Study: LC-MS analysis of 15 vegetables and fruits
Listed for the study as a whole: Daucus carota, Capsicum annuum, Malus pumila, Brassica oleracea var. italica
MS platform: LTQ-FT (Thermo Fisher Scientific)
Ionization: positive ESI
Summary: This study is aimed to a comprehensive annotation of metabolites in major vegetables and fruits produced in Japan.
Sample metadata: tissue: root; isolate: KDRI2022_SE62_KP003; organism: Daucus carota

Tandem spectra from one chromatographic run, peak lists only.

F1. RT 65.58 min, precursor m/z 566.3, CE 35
```
269.0 : 23
330.2 : 20
334.2 : 28
374.1 : 25
419.2 : 122
420.2 : 24
437.2 : 999
491.3 : 182
548.3 : 208
```

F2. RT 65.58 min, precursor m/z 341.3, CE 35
```
307.3 : 38
325.2 : 999
```

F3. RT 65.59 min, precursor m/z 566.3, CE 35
```
261.1 : 45
293.0 : 24
295.3 : 22
335.3 : 20
336.2 : 30
421.3 : 999
437.3 : 106
438.3 : 282
439.3 : 503
490.9 : 42
492.6 : 38
493.4 : 150
549.3 : 80
550.2 : 154
```

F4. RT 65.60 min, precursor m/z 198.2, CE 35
```
66.8 : 171
68.9 : 441
70.8 : 152
71.9 : 155
78.7 : 188
80.9 : 425
82.8 : 999
84.9 : 80
85.9 : 170
92.8 : 264
94.9 : 471
96.0 : 88
96.9 : 839
99.9 : 313
106.9 : 530
108.9 : 140
110.9 : 345
114.0 : 252
120.9 : 452
123.9 : 95
125.0 : 164
128.0 : 273
134.9 : 171
139.1 : 93
152.0 : 95
163.0 : 144
180.0 : 357
181.1 : 78
```

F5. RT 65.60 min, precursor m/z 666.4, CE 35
```
196.7 : 410
214.3 : 133
238.2 : 124
276.4 : 173
307.2 : 268
325.1 : 216
343.1 : 111
349.5 : 182
388.5 : 187
469.3 : 999
470.2 : 158
509.4 : 173
511.4 : 261
523.2 : 114
558.8 : 143
578.3 : 163
593.4 : 169
600.1 : 182
615.3 : 279
619.5 : 202
620.5 : 229
634.2 : 197
636.2 : 111
645.7 : 181
646.6 : 293
648.1 : 522
648.9 : 552
658.2 : 151
```

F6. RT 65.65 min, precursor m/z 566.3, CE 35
```
250.1 : 33
259.2 : 31
269.0 : 23
330.1 : 23
362.3 : 26
374.1 : 26
401.2 : 29
402.3 : 24
418.6 : 27
419.3 : 113
437.2 : 999
491.2 : 249
507.4 : 22
548.1 : 298
```

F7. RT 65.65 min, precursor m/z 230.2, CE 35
```
194.0 : 31
212.1 : 999
213.0 : 36
```

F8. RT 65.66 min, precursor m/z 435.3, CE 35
```
155.0 : 76
184.4 : 28
202.1 : 63
215.0 : 27
237.0 : 58
245.3 : 71
263.3 : 231
264.1 : 58
287.0 : 34
289.2 : 45
296.3 : 27
298.1 : 30
299.2 : 29
321.2 : 26
337.3 : 379
349.5 : 32
353.1 : 32
354.1 : 77
359.4 : 49
361.2 : 58
372.3 : 108
377.5 : 65
389.2 : 28
390.1 : 42
397.4 : 67
399.3 : 42
417.0 : 999
417.7 : 57
```

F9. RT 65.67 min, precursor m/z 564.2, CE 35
```
203.0 : 83
231.0 : 23
239.2 : 21
267.0 : 125
300.0 : 22
326.0 : 23
327.6 : 23
331.6 : 36
384.1 : 44
401.3 : 999
417.3 : 487
418.2 : 33
434.5 : 27
435.2 : 430
448.2 : 21
472.4 : 27
489.3 : 544
501.1 : 43
546.1 : 255
547.2 : 27
```

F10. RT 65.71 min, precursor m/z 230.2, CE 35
```
84.8 : 20
189.0 : 24
212.2 : 999
213.1 : 30
```

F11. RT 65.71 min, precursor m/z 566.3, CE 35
```
255.0 : 20
259.1 : 28
269.1 : 23
330.3 : 25
334.2 : 30
374.0 : 21
402.3 : 28
419.2 : 123
437.2 : 999
491.2 : 286
548.2 : 349
```

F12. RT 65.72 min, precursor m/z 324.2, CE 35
```
212.1 : 41
268.1 : 999
```

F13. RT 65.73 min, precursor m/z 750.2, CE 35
```
279.3 : 115
357.1 : 184
379.2 : 268
380.2 : 306
437.2 : 94
456.3 : 84
473.5 : 167
503.3 : 104
564.9 : 247
605.8 : 420
612.4 : 215
617.9 : 419
620.1 : 225
621.4 : 215
631.4 : 359
634.3 : 225
637.5 : 215
641.9 : 129
656.5 : 135
685.3 : 127
687.3 : 923
715.6 : 217
731.3 : 999
732.2 : 737
```

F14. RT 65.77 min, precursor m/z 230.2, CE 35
```
194.0 : 27
212.2 : 999
```

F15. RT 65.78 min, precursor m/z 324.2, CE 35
```
212.1 : 39
268.1 : 999
```

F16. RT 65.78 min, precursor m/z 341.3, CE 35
```
121.0 : 38
135.0 : 36
149.0 : 22
161.0 : 29
247.3 : 39
295.3 : 21
305.3 : 37
323.2 : 999
341.2 : 30
```

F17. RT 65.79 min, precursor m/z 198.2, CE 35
```
66.9 : 234
68.9 : 499
71.9 : 285
78.9 : 228
80.9 : 532
83.0 : 999
84.9 : 109
85.8 : 244
92.9 : 412
94.9 : 412
96.9 : 893
99.9 : 373
106.9 : 687
109.0 : 129
110.2 : 114
110.9 : 270
114.0 : 295
121.0 : 540
124.1 : 112
125.0 : 178
127.9 : 211
135.1 : 174
138.0 : 91
139.0 : 162
142.1 : 91
163.0 : 181
180.0 : 297
181.0 : 158
```

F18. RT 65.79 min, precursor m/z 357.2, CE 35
```
241.3 : 23
245.2 : 31
303.3 : 22
321.2 : 102
339.2 : 999
```

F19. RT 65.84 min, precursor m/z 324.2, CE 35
```
212.1 : 28
268.2 : 999
```

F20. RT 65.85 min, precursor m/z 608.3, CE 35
```
181.0 : 23
214.9 : 29
267.2 : 32
290.2 : 47
316.2 : 79
320.3 : 25
344.3 : 81
388.2 : 24
401.3 : 63
418.6 : 23
419.3 : 656
429.2 : 35
430.2 : 51
461.2 : 24
462.9 : 28
473.2 : 226
478.6 : 38
479.3 : 391
503.2 : 43
511.8 : 21
530.4 : 186
533.2 : 85
548.2 : 999
589.7 : 55
590.5 : 46
```

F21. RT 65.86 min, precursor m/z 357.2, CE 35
```
245.3 : 29
316.0 : 21
321.3 : 60
339.2 : 999
```

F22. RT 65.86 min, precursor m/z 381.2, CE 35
```
219.0 : 25
237.1 : 41
251.1 : 20
262.3 : 21
277.2 : 31
293.1 : 42
307.2 : 73
319.4 : 33
321.1 : 44
323.2 : 80
335.3 : 129
339.9 : 73
345.4 : 20
353.3 : 39
363.1 : 999
364.0 : 62
366.2 : 20
372.2 : 21
```

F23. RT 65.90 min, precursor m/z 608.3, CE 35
```
181.0 : 25
214.9 : 30
267.1 : 25
290.1 : 25
293.1 : 20
316.3 : 133
344.3 : 39
370.3 : 24
380.1 : 30
400.0 : 25
401.2 : 96
419.2 : 788
430.3 : 45
473.3 : 176
478.6 : 45
479.3 : 460
503.2 : 22
530.4 : 110
533.2 : 148
548.2 : 999
590.3 : 47
```

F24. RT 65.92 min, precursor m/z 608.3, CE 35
```
274.2 : 34
290.0 : 56
316.2 : 53
317.2 : 84
361.3 : 41
371.3 : 31
373.4 : 27
379.8 : 29
396.2 : 29
400.1 : 27
402.4 : 91
419.4 : 220
420.2 : 426
431.3 : 28
456.3 : 29
474.3 : 104
479.0 : 107
480.1 : 482
504.3 : 48
531.3 : 50
534.2 : 123
535.0 : 26
548.2 : 113
549.2 : 999
564.6 : 33
575.4 : 30
590.9 : 95
591.8 : 36
```

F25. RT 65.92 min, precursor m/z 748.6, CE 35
```
304.4 : 277
310.3 : 117
406.4 : 118
410.8 : 86
469.3 : 408
493.3 : 181
514.1 : 315
540.5 : 242
610.2 : 100
611.3 : 108
623.2 : 999
639.8 : 158
645.1 : 128
652.8 : 110
684.3 : 244
687.8 : 279
689.9 : 126
702.0 : 384
712.6 : 511
714.3 : 421
729.5 : 399
730.4 : 490
731.3 : 447
```

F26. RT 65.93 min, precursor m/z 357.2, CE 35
```
202.9 : 21
245.1 : 25
315.4 : 23
321.2 : 84
339.3 : 999
```

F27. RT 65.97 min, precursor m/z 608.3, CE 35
```
180.9 : 39
267.1 : 23
275.1 : 31
290.2 : 30
316.2 : 108
344.1 : 47
370.3 : 22
401.2 : 67
419.2 : 739
428.3 : 34
429.3 : 22
430.3 : 38
461.3 : 20
473.2 : 173
479.1 : 587
530.2 : 129
533.3 : 133
548.2 : 999
590.2 : 45
591.1 : 20
```

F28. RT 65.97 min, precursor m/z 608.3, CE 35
```
268.2 : 26
290.2 : 34
316.3 : 44
317.3 : 131
344.9 : 90
347.1 : 28
361.3 : 26
371.3 : 25
401.3 : 43
402.3 : 72
419.3 : 258
420.3 : 644
431.4 : 32
446.4 : 38
473.5 : 56
474.3 : 133
479.4 : 190
480.2 : 477
530.3 : 25
531.3 : 199
533.0 : 25
534.2 : 186
535.4 : 27
548.6 : 246
549.4 : 999
565.3 : 57
591.3 : 84
592.1 : 25
```

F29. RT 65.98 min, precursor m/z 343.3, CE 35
```
240.2 : 382
307.2 : 43
325.2 : 999
```

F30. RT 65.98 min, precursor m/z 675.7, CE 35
```
210.8 : 239
234.2 : 116
271.1 : 134
324.8 : 144
337.2 : 174
364.0 : 239
366.6 : 68
368.5 : 207
455.2 : 121
465.1 : 60
486.7 : 354
507.4 : 93
519.2 : 154
537.5 : 111
543.3 : 207
574.2 : 183
577.8 : 64
585.1 : 618
586.8 : 82
629.1 : 265
631.4 : 601
632.3 : 221
638.9 : 111
642.8 : 132
643.4 : 135
655.2 : 229
657.2 : 999
657.9 : 316
```
